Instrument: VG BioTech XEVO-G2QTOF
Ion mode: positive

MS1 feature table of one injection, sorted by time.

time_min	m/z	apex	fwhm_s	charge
10.89	598.491	4.0e2	2	-
10.89	550.641	3.8e2	1	-
10.89	556.454	3.7e2	2	-
10.89	954.617	3.1e2	1	-
10.89	110.017	4.5e2	0	-
10.90	149.025	4.0e2	1	-
10.90	510.440	5.7e2	1	-
10.90	188.957	5.5e2	1	-
10.90	287.164	3.0e2	0	-
10.90	598.480	5.4e2	2	-
10.90	570.460	5.3e2	3	-
10.90	626.476	4.5e2	2	-
10.90	259.172	3.4e2	2	-
10.90	110.022	4.6e2	1	-
10.90	625.472	4.1e2	3	-
10.90	626.539	3.3e2	2	-
10.90	182.984	3.3e2	0	-
10.90	658.520	3.0e2	2	-
10.90	302.121	5.9e2	0	-
10.90	281.272	5.1e2	2	-
10.90	355.281	4.8e2	2	-
10.90	223.989	4.1e2	2	-
10.90	1049.813	3.8e2	2	1
10.91	1049.798	5.9e2	2	-
10.91	496.420	3.4e2	3	-
10.91	399.191	3.3e2	3	-
10.91	319.239	3.2e2	3	-
10.91	635.425	3.1e2	3	-
10.91	1050.830	3.0e2	2	-
10.93	267.268	7.8e2	4	-
10.93	459.304	4.6e2	2	-
10.93	614.497	3.1e2	2	-
10.93	503.330	7.6e2	2	1
10.93	188.959	5.7e2	2	-
10.93	377.333	4.2e2	3	-
10.93	613.489	3.5e2	3	-
10.93	377.322	7.2e2	3	-
10.93	408.365	5.6e2	3	-
10.93	281.250	3.9e2	2	-
10.93	408.369	7.0e2	1	-
10.93	363.312	6.6e2	1	-
10.93	465.386	5.7e2	3	-
10.93	591.385	4.2e2	2	-
10.94	421.347	6.1e2	1	-
10.94	259.176	4.6e2	1	-
10.94	319.288	4.2e2	1	-
10.94	599.410	6.2e2	2	-
10.94	181.120	3.4e2	1	-
10.94	482.417	3.5e2	2	-
10.94	407.342	3.0e2	1	-
10.94	511.432	3.0e2	1	-
10.94	377.329	6.2e2	1	-
10.94	459.308	6.1e2	2	-
10.94	223.067	5.6e2	1	-
10.94	615.404	4.2e2	2	-
10.94	503.087	3.9e2	1	-
10.94	381.238	3.2e2	3	-
10.94	112.019	2.9e2	1	-
10.94	422.371	4.0e2	1	-
10.94	429.094	3.2e2	1	-
10.95	297.084	6.6e2	2	-
10.95	263.232	6.0e2	1	-
10.95	526.395	7.0e2	0	-
10.95	635.415	6.0e2	1	-
10.95	445.123	4.4e2	1	1
10.95	406.305	4.3e2	1	-
10.95	723.470	3.5e2	1	-
10.95	501.090	7.8e2	1	-
10.95	614.487	5.1e2	1	-
10.95	237.131	4.4e2	1	-
10.95	445.119	3.9e2	1	-
10.95	223.064	7.7e2	1	-
10.95	422.391	5.5e2	1	-
10.95	282.285	5.0e2	2	-
10.95	281.048	3.4e2	1	-
10.95	467.419	3.3e2	1	-
10.95	372.107	3.2e2	1	-
10.95	555.468	3.0e2	1	-
10.95	377.317	2.9e2	1	-
10.95	536.164	4.4e2	1	-
10.95	511.444	4.1e2	1	-
10.96	245.229	3.9e2	1	-
10.96	297.080	3.8e2	1	-
10.96	502.082	3.3e2	1	-
10.96	265.261	3.3e2	1	-
10.96	445.128	3.2e2	1	-
10.96	679.443	3.8e2	2	-
10.96	282.279	5.2e2	2	-
10.96	421.362	4.9e2	1	-
10.96	234.022	3.2e2	1	-
10.96	592.385	3.9e2	1	-
10.96	635.434	3.6e2	1	-
10.96	333.300	3.5e2	1	-
10.96	555.458	3.3e2	2	-
10.96	527.424	3.4e2	1	-
10.97	570.452	6.4e2	1	-
10.97	459.317	5.4e2	1	-
10.97	196.063	4.5e2	1	-
10.97	598.489	3.3e2	4	-
10.97	263.239	7.1e2	1	-
10.97	547.365	6.3e2	5	-
10.97	614.485	5.5e2	3	-
10.97	658.510	3.8e2	1	-
10.97	110.018	3.0e2	2	-
10.98	557.096	5.2e2	2	-
10.98	570.459	8.2e2	3	-
10.98	554.465	8.1e2	5	-
10.98	591.388	7.7e2	4	-
10.98	181.123	7.5e2	2	-
10.98	467.415	6.4e2	1	-
10.98	352.322	6.0e2	2	-
10.98	443.332	3.1e2	1	-
10.98	381.242	5.4e2	2	-
10.98	283.257	5.0e2	1	-
10.98	633.415	4.9e2	0	1
10.98	504.336	5.9e2	1	1
10.98	435.287	4.0e2	0	-
10.98	279.230	3.9e2	1	-
10.98	186.097	3.4e2	1	-
10.98	519.139	3.1e2	2	-
10.99	635.412	7.1e2	2	-
10.99	167.108	4.3e2	1	-
10.99	649.408	3.9e2	0	-
10.99	260.176	3.5e2	1	-
10.99	527.437	3.4e2	2	-
10.99	203.102	3.2e2	1	-
10.99	383.259	3.1e2	2	-
10.99	443.338	5.9e2	1	-
10.99	283.272	5.8e2	1	-
10.99	315.196	4.3e2	1	-
10.99	85.078	4.0e2	1	-
10.99	401.186	3.6e2	1	-
10.99	146.980	5.0e2	3	-
10.99	196.066	5.3e2	3	-
10.99	557.093	4.8e2	0	-
10.99	511.435	4.7e2	3	-
10.99	598.488	4.5e2	1	-
10.99	716.579	3.4e2	1	-
10.99	460.313	3.3e2	3	-
10.99	633.421	5.3e2	1	-
10.99	662.424	4.4e2	1	1
10.99	163.111	3.9e2	1	-
10.99	558.099	3.3e2	2	-
11.00	232.107	5.1e2	3	-
11.00	662.403	4.2e2	1	-
11.00	483.418	3.0e2	2	-
11.00	581.396	3.4e2	1	-
11.00	402.193	3.3e2	1	-
11.00	438.382	7.4e2	2	-
11.00	167.106	3.3e2	1	-
11.00	635.405	3.8e2	1	-
11.00	371.253	3.8e2	1	-
11.00	592.387	2.9e2	1	-
11.00	415.281	8.0e2	2	-
11.00	536.167	7.6e2	5	-
11.00	614.493	4.9e2	1	-
11.00	559.098	4.9e2	1	-
11.00	423.382	3.7e2	1	-
11.00	379.262	3.6e2	1	-
11.00	170.097	3.5e2	2	-
11.00	280.098	3.1e2	1	-
11.01	557.102	6.1e2	1	-
11.01	467.417	7.3e2	1	-
11.01	423.392	4.4e2	1	-
11.01	333.303	3.4e2	3	-
11.01	422.353	4.1e2	3	-
11.01	261.223	3.1e2	1	-
11.01	598.485	3.0e2	2	-
11.01	547.358	7.5e2	2	-
11.01	716.566	6.9e2	3	-
11.01	653.259	4.7e2	1	-
11.01	537.165	4.6e2	2	-
11.02	305.177	7.0e2	3	-
11.02	104.108	3.7e2	1	-
11.02	378.333	3.7e2	1	-
11.02	263.235	4.2e2	2	-
11.02	338.346	3.8e2	1	-
11.02	182.987	3.2e2	1	-
11.02	655.281	8.4e2	1	1
11.02	232.146	3.5e2	1	-
11.02	377.338	3.4e2	1	-
11.02	261.178	3.8e2	0	-
11.02	408.290	3.1e2	1	-
11.02	615.491	3.0e2	1	-
11.02	315.136	6.5e2	1	-
11.02	175.075	4.9e2	1	-
11.02	637.319	4.0e2	1	-
11.02	371.257	3.1e2	1	-
11.02	283.259	5.2e2	1	-
11.02	438.382	4.5e2	1	-
11.02	445.307	3.6e2	1	-
11.03	203.108	8.1e2	3	-
11.03	191.178	3.8e2	2	-
11.03	510.424	3.7e2	1	-
11.03	754.539	3.6e2	2	-
11.03	438.374	3.3e2	1	-
11.03	431.297	3.1e2	2	-
11.03	233.195	3.0e2	1	-
11.03	536.159	8.2e2	1	-
11.03	149.024	3.8e2	1	-
